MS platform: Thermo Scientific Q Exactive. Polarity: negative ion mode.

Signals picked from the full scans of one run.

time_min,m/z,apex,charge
5.47,228.932,5.4e4,-
5.47,178.815,3.9e4,-
5.47,198.954,2.9e4,-
5.48,181.009,1.3e5,-
5.48,121.032,6.2e4,-
5.48,123.989,5.9e4,-
5.48,215.838,5.3e4,-
5.48,119.947,3.7e4,-
5.48,121.073,3.4e4,-
5.48,154.943,3.2e4,-
5.48,176.984,3.2e4,-
5.48,144.916,2.9e4,-
5.49,132.917,4.4e4,-
5.49,100.926,3.3e4,-
5.50,99.926,3.1e5,-
5.50,143.916,2.9e5,-
5.50,174.992,2.1e5,-
5.50,139.020,4.7e4,-
5.50,183.898,4.4e4,-
5.50,172.958,4.2e4,-
5.50,96.009,3.0e4,-
5.51,182.921,2.0e5,-
5.51,135.030,1.8e5,-
5.51,127.040,1.4e5,-
5.51,161.082,1.1e5,-
5.51,147.030,9.6e4,-
5.51,133.051,8.6e4,-
5.51,262.955,8.5e4,-
5.51,147.066,6.2e4,-
5.51,165.040,6.2e4,-
5.51,220.945,5.0e4,-
5.51,142.996,4.8e4,-
5.51,134.815,4.8e4,-
5.51,140.998,3.6e4,-
5.51,215.129,2.9e4,-
5.52,144.067,7.8e4,-
5.52,105.019,5.9e4,-
5.52,159.103,4.9e4,-
5.52,247.843,4.0e4,-
5.52,139.015,3.5e4,-
